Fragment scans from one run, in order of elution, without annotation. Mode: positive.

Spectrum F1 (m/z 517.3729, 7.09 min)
VERY STRONG (>70%): 517.372
MEDIUM (10-30%): 128.952
WEAK (<10%): 137.059

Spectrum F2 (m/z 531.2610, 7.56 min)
VERY STRONG (>70%): 531.263
WEAK (<10%): 375.173

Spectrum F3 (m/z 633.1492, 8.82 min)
VERY STRONG (>70%): 633.151
WEAK (<10%): 184.888, 225.043, 266.995, 301.059, 329.241, 346.784, 357.069, 361.030, 373.096

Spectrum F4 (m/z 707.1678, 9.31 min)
VERY STRONG (>70%): 707.168
STRONG (30-70%): 184.072
WEAK (<10%): 184.890, 185.077, 185.892, 200.951, 226.952, 346.783, 371.162, 705.480

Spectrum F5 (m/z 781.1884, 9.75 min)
VERY STRONG (>70%): 781.188
WEAK (<10%): 158.964, 216.924, 226.951, 284.812, 320.865, 388.848, 779.589

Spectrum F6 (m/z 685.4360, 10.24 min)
VERY STRONG (>70%): 685.436
STRONG (30-70%): 216.922, 226.949
MEDIUM (10-30%): 158.963, 184.889
WEAK (<10%): 200.951, 218.918, 243.944, 284.809, 344.866, 352.803

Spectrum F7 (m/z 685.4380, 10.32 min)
VERY STRONG (>70%): 685.436
STRONG (30-70%): 216.921, 226.950
MEDIUM (10-30%): 158.962, 218.915
WEAK (<10%): 111.080, 123.040, 184.886, 200.950, 217.924, 286.909

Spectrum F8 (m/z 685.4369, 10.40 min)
VERY STRONG (>70%): 685.435
STRONG (30-70%): 226.950
MEDIUM (10-30%): 158.962, 216.921, 218.920, 683.435
WEAK (<10%): 90.974, 175.028, 177.089, 200.955, 206.895, 243.941, 315.192, 342.765, 342.866, 344.868, 352.902

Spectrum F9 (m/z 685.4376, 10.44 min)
VERY STRONG (>70%): 685.437
MEDIUM (10-30%): 158.963, 216.920, 226.952
WEAK (<10%): 90.975, 123.043, 200.953, 218.918, 255.084, 410.856, 683.432

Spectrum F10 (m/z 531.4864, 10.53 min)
VERY STRONG (>70%): 531.486
MEDIUM (10-30%): 90.976, 158.963
WEAK (<10%): 80.947, 135.000, 175.109, 191.025, 200.950, 226.950, 235.127, 529.406, 529.456

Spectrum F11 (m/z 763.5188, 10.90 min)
VERY STRONG (>70%): 101.069
MEDIUM (10-30%): 216.920, 226.951
WEAK (<10%): 102.071, 158.961, 218.918, 352.899

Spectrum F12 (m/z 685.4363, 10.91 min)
VERY STRONG (>70%): 685.436

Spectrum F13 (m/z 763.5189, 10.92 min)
VERY STRONG (>70%): 101.069
STRONG (30-70%): 226.950
MEDIUM (10-30%): 216.921
WEAK (<10%): 102.073, 158.962, 218.920, 352.896, 420.879

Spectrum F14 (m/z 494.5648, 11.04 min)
VERY STRONG (>70%): 494.566
STRONG (30-70%): 158.963
MEDIUM (10-30%): 90.976, 226.949
WEAK (<10%): 179.063, 181.082, 216.921, 242.851, 270.312, 357.150

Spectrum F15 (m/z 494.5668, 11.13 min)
VERY STRONG (>70%): 494.567
STRONG (30-70%): 158.964, 226.950
MEDIUM (10-30%): 90.975
WEAK (<10%): 156.984, 249.110, 268.300, 491.315, 491.410

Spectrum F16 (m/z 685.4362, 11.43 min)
VERY STRONG (>70%): 685.435
MEDIUM (10-30%): 216.922
WEAK (<10%): 90.976, 158.962, 197.078, 206.890, 218.920, 226.949, 237.118, 352.893, 420.891, 559.520, 682.569, 683.349, 683.447, 683.626

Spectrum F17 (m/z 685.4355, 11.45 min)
VERY STRONG (>70%): 685.437
MEDIUM (10-30%): 216.921
WEAK (<10%): 90.976, 137.058, 158.963, 218.919, 226.950, 311.146, 342.869, 352.896, 362.930, 410.848, 412.846, 559.523, 682.564, 683.393, 683.440, 683.631

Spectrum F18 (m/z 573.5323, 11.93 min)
VERY STRONG (>70%): 573.537
WEAK (<10%): 80.947, 107.964, 158.963, 175.037, 193.081, 200.952, 209.077, 216.920, 251.127, 571.421

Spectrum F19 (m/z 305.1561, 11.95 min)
VERY STRONG (>70%): 305.155
MEDIUM (10-30%): 303.139
WEAK (<10%): 249.106

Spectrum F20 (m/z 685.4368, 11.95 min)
VERY STRONG (>70%): 685.435
MEDIUM (10-30%): 216.921, 226.949
WEAK (<10%): 158.964, 200.951, 206.896, 218.918, 237.111, 294.942, 342.868, 344.866, 683.348, 683.440

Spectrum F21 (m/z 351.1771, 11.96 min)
VERY STRONG (>70%): 349.182
MEDIUM (10-30%): 80.946, 90.975, 158.964, 216.923, 235.093, 293.136, 351.179
WEAK (<10%): 132.984, 218.918, 226.951, 237.112

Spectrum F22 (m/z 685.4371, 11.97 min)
VERY STRONG (>70%): 685.435
MEDIUM (10-30%): 216.921, 226.950
WEAK (<10%): 80.945, 90.978, 137.057, 158.964, 195.101, 200.953, 218.920, 344.866, 352.896, 354.895, 410.856, 683.341, 683.636

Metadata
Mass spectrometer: maXis
Study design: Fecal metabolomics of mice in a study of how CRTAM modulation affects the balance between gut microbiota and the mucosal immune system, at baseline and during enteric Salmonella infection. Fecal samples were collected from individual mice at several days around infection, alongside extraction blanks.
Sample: run type: blank; method: C18 reverse phase, positive ESI, Bruker maXis Impact
Study: SEED - Mouse Fecal Samples
